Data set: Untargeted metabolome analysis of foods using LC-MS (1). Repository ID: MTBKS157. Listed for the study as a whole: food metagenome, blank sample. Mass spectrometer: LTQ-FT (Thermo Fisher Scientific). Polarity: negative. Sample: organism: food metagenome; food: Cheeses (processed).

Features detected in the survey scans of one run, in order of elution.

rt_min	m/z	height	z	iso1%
48.00	1060.552	2.9e4	2	145
48.00	437.156	2.9e4	-	-
48.00	613.815	2.6e4	-	-
48.04	825.434	7.1e4	1	36
48.04	1052.525	6.7e4	1	45
48.04	957.005	6.7e4	2	106
48.04	690.566	3.0e4	-	-
48.04	613.837	2.9e4	-	-
48.08	1074.583	2.6e4	1	77
48.12	1060.514	1.7e5	2	120
48.16	1495.284	2.9e4	2	96
48.20	1017.503	1.1e5	1	52
48.20	965.566	3.8e4	1	39
48.24	550.360	1.4e5	1	29
48.24	807.424	1.0e5	1	46
48.24	729.345	8.4e4	1	40
48.24	887.466	5.7e4	1	48
48.24	827.450	5.0e4	1	39
48.28	993.577	1.3e5	1	51
48.28	990.493	5.6e4	1	49
48.36	732.393	4.2e4	1	30
48.43	1009.517	1.2e5	2	103
48.49	1103.649	1.3e5	1	57
48.49	1314.695	9.1e4	2	153
48.49	1004.511	4.2e4	1	59
48.49	1150.567	2.8e4	1	64
48.52	897.522	7.1e4	1	39
48.52	180.697	4.0e4	-	-
48.52	1291.693	3.7e4	2	154
48.56	913.590	1.5e5	1	50
48.56	1032.508	7.4e4	1	49
48.59	942.534	1.2e5	1	43
48.59	974.502	7.8e4	1	51
48.59	180.697	7.0e4	-	-
48.59	613.815	4.7e4	-	-
48.59	690.540	4.3e4	-	-
48.59	925.447	3.6e4	1	40
48.59	180.898	3.1e4	-	-
48.59	552.435	2.9e4	-	-
48.59	939.441	2.9e4	1	48
48.59	902.457	2.9e4	-	-
48.63	903.498	8.8e4	1	51
48.63	903.402	8.0e4	1	48
48.63	789.185	3.5e4	-	-
48.63	903.376	3.4e4	1	35
48.63	966.462	2.9e4	1	48
48.63	613.826	2.7e4	-	-
48.66	904.494	5.4e4	1	23
48.69	1051.525	1.4e5	1	51
48.69	394.599	2.8e4	-	-
48.69	424.950	2.8e4	-	-
48.72	1191.683	1.4e5	1	65
48.72	770.414	5.8e4	-	-
48.75	690.524	4.3e4	-	-
48.75	727.330	2.7e4	2	72
48.78	1280.706	1.6e5	1	73
48.78	613.801	4.0e4	-	-
48.78	741.359	4.0e4	1	41
48.78	1339.811	3.0e4	1	68
48.78	552.422	2.8e4	-	-
48.81	1394.623	3.4e4	2	118
48.87	1254.579	7.1e4	1	29
48.87	613.826	4.1e4	-	-
48.87	690.551	4.0e4	-	-
48.87	1353.632	3.7e4	1	89
48.87	1289.641	3.4e4	-	-
48.87	949.948	3.2e4	2	80
48.87	789.201	2.8e4	-	-
48.97	788.396	9.2e4	1	43
49.00	503.251	6.5e4	1	24
49.03	805.363	3.2e4	1	48
49.06	1341.679	8.0e4	2	149
49.06	1468.818	3.2e4	1	70
49.06	999.554	3.1e4	1	45
49.06	1342.715	3.1e4	2	220
49.06	1018.489	2.8e4	1	65
49.10	1382.696	4.5e4	1	66
49.10	1036.606	4.0e4	1	56
49.10	1374.631	3.9e4	1	90
49.10	612.823	3.9e4	-	-
49.10	712.424	3.4e4	1	48
49.10	603.351	2.8e4	1	31
49.10	819.420	2.6e4	2	81
49.13	1136.635	1.6e5	1	66
49.13	1077.508	5.5e4	1	50
49.13	1080.061	3.5e4	2	79
49.17	917.975	5.6e4	2	99
49.17	760.902	3.8e4	2	75
49.17	702.419	2.7e4	1	28
49.20	1297.695	1.0e5	1	78
49.20	1133.130	4.6e4	2	132
49.24	946.524	1.5e5	1	49
49.24	873.472	6.1e4	1	48
49.24	1130.468	3.1e4	1	64
49.28	946.485	4.2e4	2	99
49.32	1002.569	7.3e4	2	132
49.32	1025.572	7.2e4	2	116
49.35	726.418	6.5e4	1	36
49.35	557.252	3.9e4	-	-
49.39	1115.510	1.4e5	1	58
49.39	1011.023	9.7e4	2	125
49.39	1419.788	4.0e4	1	80
49.39	826.466	2.8e4	-	-
49.43	1371.232	1.1e5	2	143
49.43	1094.609	8.0e4	1	55
49.43	970.490	8.0e4	2	111
49.43	485.225	4.7e4	-	-
49.43	979.014	4.4e4	2	114
49.43	1391.747	4.0e4	2	151
49.47	611.293	1.4e5	1	27
49.47	1310.682	9.5e4	1	75
49.47	653.423	9.3e4	1	29
49.47	1013.513	7.6e4	1	54
49.47	1377.233	6.8e4	2	168
49.47	1427.713	2.9e4	2	141
49.51	955.508	8.9e4	1	43
49.51	1002.017	6.1e4	1	82
49.51	690.537	4.7e4	-	-
49.55	895.950	1.1e5	2	106
49.55	613.816	4.5e4	-	-
49.55	789.184	3.2e4	-	-
49.55	552.432	3.0e4	-	-
49.58	613.808	4.8e4	-	-
49.58	586.361	4.7e4	1	51
49.58	417.188	3.3e4	1	32
49.58	953.983	2.9e4	2	79
49.58	552.422	2.9e4	-	-
49.61	1333.718	4.0e4	2	163
49.61	1054.521	2.9e4	2	111
49.63	1314.758	1.4e5	1	67
49.63	1041.567	1.1e5	2	113
49.63	708.836	6.1e4	2	83
49.63	922.560	3.0e4	1	48
49.67	907.450	6.7e4	2	103
49.73	1098.499	8.2e4	1	60
49.73	789.215	4.2e4	-	-
49.73	552.455	3.6e4	-	-
49.73	889.423	3.5e4	2	93
49.73	424.967	3.1e4	-	-
49.73	394.613	2.9e4	-	-
49.73	1381.086	2.8e4	-	-
49.76	892.969	1.0e5	2	117
49.76	720.357	7.0e4	1	33
49.76	1429.220	2.7e4	-	-
49.79	1006.561	5.0e4	1	58
49.79	613.826	4.6e4	-	-
49.79	552.446	3.1e4	-	-
49.82	354.203	1.4e5	1	21
49.82	1266.165	4.7e4	2	149
49.86	964.502	8.2e4	2	122
49.86	1000.551	7.4e4	1	45
49.86	1071.515	6.5e4	1	47
49.86	986.469	4.7e4	1	57
49.86	1164.620	3.9e4	2	110
49.90	909.459	1.4e5	2	79
49.90	1229.709	3.2e4	2	131
49.94	1097.118	1.5e5	2	129
49.94	1070.092	1.1e5	2	109
49.94	1075.549	3.8e4	-	-
49.94	1174.647	3.1e4	-	-
49.98	1087.582	9.5e4	1	71
49.98	1076.068	4.0e4	-	-
49.98	838.938	3.1e4	2	74
50.01	690.533	5.7e4	-	-
50.01	613.809	5.6e4	-	-
50.01	1370.769	5.2e4	1	82
50.01	394.593	2.9e4	-	-
50.01	1028.547	2.8e4	2	90
50.04	1120.627	5.4e4	-	-
50.04	747.094	4.7e4	-	-
50.04	1124.127	4.6e4	-	-
50.04	789.170	4.6e4	-	-
50.04	552.424	4.0e4	-	-
50.04	1122.374	3.7e4	-	-
50.04	1125.886	3.1e4	-	-
50.04	424.944	2.8e4	-	-
50.04	920.692	2.7e4	-	-
50.04	610.570	2.7e4	-	-
50.08	962.255	7.0e4	-	-
50.08	690.525	6.0e4	-	-
50.08	613.801	5.8e4	-	-
50.08	967.431	4.9e4	-	-
50.08	560.325	4.6e4	-	-
50.08	1127.650	4.3e4	-	-
50.08	519.214	3.3e4	2	68
50.08	615.797	3.3e4	-	-
50.08	674.488	3.1e4	-	-
50.08	483.075	3.0e4	-	-
50.08	520.341	2.6e4	2	44
50.08	520.467	2.6e4	2	61
50.12	964.836	7.2e4	-	-
50.12	826.465	5.8e4	1	31
50.12	750.210	5.6e4	-	-
50.12	959.687	5.4e4	-	-
50.12	563.838	5.0e4	-	-
50.12	748.649	4.6e4	-	-
50.12	740.433	4.1e4	1	43
50.12	677.027	4.1e4	-	-
50.12	1051.551	3.9e4	-	-
50.12	562.076	3.8e4	-	-
50.12	675.755	3.7e4	-	-
50.12	846.079	3.0e4	-	-
50.15	1235.701	1.3e5	1	71
50.15	843.104	7.6e4	-	-
50.15	562.955	7.5e4	-	-
50.15	690.513	7.3e4	-	-
50.15	613.792	7.3e4	-	-
50.15	517.720	6.5e4	-	-
50.15	561.199	6.1e4	-	-
50.15	789.157	5.1e4	-	-
50.15	673.225	4.7e4	-	-
50.15	552.414	4.7e4	-	-
50.15	607.345	4.0e4	1	34
50.15	1381.008	3.9e4	-	-
50.15	424.937	3.4e4	-	-
50.15	560.761	3.3e4	-	-
50.15	520.718	3.1e4	-	-
50.15	460.346	2.8e4	-	-
50.15	1104.818	2.8e4	-	-
50.15	480.493	2.8e4	-	-
50.15	847.075	2.8e4	-	-
50.15	839.170	2.7e4	-	-
50.15	482.104	2.6e4	-	-
50.19	614.744	5.7e4	-	-
50.19	612.650	5.1e4	-	-
50.19	808.433	3.0e4	-	-
50.19	841.133	2.6e4	-	-
50.23	920.675	3.1e4	-	-
50.23	394.582	2.8e4	-	-
50.31	690.543	4.8e4	-	-
50.31	613.815	4.7e4	-	-
50.31	789.186	3.2e4	-	-
50.34	1227.127	5.7e4	2	142
50.34	1107.597	5.2e4	2	133
50.34	1272.578	3.6e4	1	82
50.34	874.951	2.6e4	2	92
50.37	1247.605	1.2e5	1	66
50.37	1362.731	6.9e4	1	78
50.37	1409.749	6.5e4	1	80
50.37	682.329	3.1e4	1	30
50.40	1050.529	3.3e4	1	69
50.40	1352.659	3.0e4	1	55
50.44	720.356	2.7e4	1	39
50.47	613.826	2.8e4	-	-
50.50	946.005	5.4e4	2	103
50.50	690.557	2.8e4	-	-
50.53	825.486	2.6e4	1	41
50.56	838.379	4.7e4	1	52
50.58	986.468	1.2e5	1	48
50.58	683.413	6.7e4	1	35
50.65	880.485	1.3e5	2	96
50.65	1109.586	1.2e5	1	70
50.65	1043.054	7.7e4	2	104
50.72	613.805	3.0e4	-	-
50.75	690.531	3.3e4	-	-
50.93	885.466	7.1e4	2	85
50.93	1260.203	5.6e4	2	145
50.93	1086.597	3.0e4	-	-
50.93	613.844	2.9e4	-	-
50.93	1110.100	2.8e4	-	-
50.93	967.517	2.8e4	2	129
50.96	1016.546	1.2e5	1	51
50.96	1173.622	3.8e4	2	162
50.96	1146.595	3.8e4	2	109
50.96	1269.181	3.6e4	2	136
51.00	1085.093	6.7e4	2	129
51.00	1397.751	4.5e4	2	195
51.00	861.418	4.1e4	2	103
51.00	967.535	3.1e4	-	-
51.04	1086.096	6.6e4	1	19
51.04	951.463	3.3e4	1	62
51.04	613.832	2.8e4	-	-
51.08	1220.652	4.5e4	2	160
51.08	1213.644	2.9e4	2	87
51.12	629.267	1.4e5	1	29
51.12	768.848	3.5e4	2	81
51.12	335.161	2.7e4	1	21
51.15	611.773	1.1e5	2	57
51.18	1164.572	1.4e5	1	68
51.18	917.478	6.7e4	1	53
51.22	1354.232	5.3e4	2	171
51.22	780.392	3.3e4	1	41
51.26	1490.796	6.3e4	2	172
51.26	1185.133	4.8e4	2	139
51.33	1450.787	2.7e4	1	49
51.39	1447.282	6.2e4	2	192
51.42	1371.179	8.4e4	-	-
51.42	1387.229	6.5e4	2	148
51.42	1107.645	3.9e4	1	37
51.42	1402.242	2.8e4	1	44
51.45	690.525	4.7e4	-	-
51.45	613.803	4.5e4	-	-
51.45	789.168	3.6e4	-	-
51.45	552.424	3.2e4	-	-
51.45	1400.737	3.1e4	2	139
51.45	424.945	3.1e4	-	-
51.45	394.591	2.8e4	-	-
51.45	1381.019	2.7e4	-	-
51.47	783.373	7.4e4	1	38
51.50	1179.579	1.3e5	1	66
51.50	1151.583	6.0e4	1	69
51.50	1137.566	5.3e4	1	60
51.50	1401.742	3.5e4	-	-
51.53	210.113	9.8e4	-	-
51.56	690.539	7.6e4	-	-
51.56	613.816	7.5e4	-	-
51.56	789.184	5.1e4	-	-
51.56	552.434	4.8e4	-	-
51.56	394.597	4.2e4	-	-
51.56	675.755	4.1e4	-	-
51.56	424.951	4.0e4	-	-
51.56	460.366	3.4e4	-	-
51.56	502.217	3.0e4	-	-
51.59	962.254	7.8e4	-	-
51.59	562.956	7.8e4	-	-
51.59	1113.535	7.3e4	1	63
51.59	843.104	6.9e4	-	-
51.59	210.314	6.9e4	-	-
51.59	614.745	6.6e4	-	-
51.59	750.211	6.2e4	-	-
51.59	959.686	6.2e4	-	-
51.59	612.650	5.8e4	-	-
51.59	563.838	5.8e4	-	-
51.59	967.432	5.2e4	-	-
51.59	677.028	4.7e4	-	-
51.59	1143.124	4.3e4	1	89
51.59	519.215	4.1e4	1	50
51.59	615.797	3.4e4	2	75
51.59	394.607	3.4e4	-	-
51.59	560.761	3.2e4	-	-
51.59	482.104	3.0e4	-	-
51.59	966.132	2.9e4	-	-
51.59	481.136	2.9e4	-	-
51.59	1050.847	2.7e4	2	99
51.62	210.113	1.3e5	-	-
51.62	1049.532	1.2e5	-	-
51.62	1048.531	7.3e4	-	-
51.62	1051.602	7.1e4	1	38
51.62	748.649	5.4e4	-	-
51.62	747.093	4.9e4	-	-
51.62	1060.856	4.2e4	-	-
51.62	424.960	3.6e4	-	-
51.62	1334.787	3.4e4	1	58
51.62	1050.321	3.3e4	3	173
51.62	1040.405	3.2e4	-	-
51.62	1050.780	3.0e4	1	67
51.62	674.488	3.0e4	-	-
51.62	1343.899	2.9e4	-	-
51.62	1058.775	2.9e4	-	-
51.62	841.132	2.8e4	-	-
51.62	751.779	2.7e4	-	-
51.62	1050.242	2.7e4	2	142
51.62	1061.879	2.6e4	-	-
51.62	517.347	2.6e4	-	-
51.62	1050.793	2.6e4	2	70
51.62	1148.516	2.5e4	-	-
51.66	1051.672	3.2e4	1	45
51.66	1051.687	3.0e4	1	39
51.66	483.075	2.8e4	-	-
51.69	964.836	7.4e4	-	-
51.69	1143.625	5.5e4	1	59
51.69	1124.127	5.5e4	-	-
51.69	1120.624	5.2e4	-	-
51.69	1252.573	5.0e4	1	73
51.69	673.225	4.9e4	-	-
51.69	424.967	4.6e4	-	-
51.69	1122.373	4.6e4	-	-
51.69	394.612	4.5e4	-	-
51.69	1127.652	4.5e4	-	-
51.69	1072.520	4.2e4	1	69
51.69	562.076	4.1e4	-	-
51.69	1125.886	3.8e4	-	-
51.69	520.718	3.6e4	-	-
51.69	610.569	3.3e4	-	-
51.69	671.967	3.1e4	-	-
51.69	520.467	3.0e4	2	62
51.69	520.342	2.6e4	-	-
51.72	1125.646	1.3e5	2	128
51.72	613.838	8.6e4	-	-
51.72	690.566	8.5e4	-	-
51.72	517.720	7.3e4	-	-
51.72	561.199	6.3e4	-	-
51.72	789.215	6.2e4	-	-
51.72	552.453	5.4e4	-	-
51.72	1121.577	4.8e4	1	80
51.72	1086.516	4.7e4	1	57
51.72	560.324	4.5e4	-	-
51.72	865.524	4.5e4	1	50
51.72	1381.082	4.1e4	-	-
51.72	480.493	3.7e4	-	-
51.72	920.741	3.7e4	-	-
51.72	460.379	3.4e4	-	-
51.72	502.231	3.2e4	-	-
51.72	846.080	3.1e4	-	-
51.72	1104.879	3.0e4	-	-
51.72	1348.938	2.8e4	-	-
51.72	1354.020	2.6e4	-	-
51.81	1148.649	1.4e5	2	124
51.81	613.831	6.6e4	-	-
51.81	690.556	6.5e4	-	-
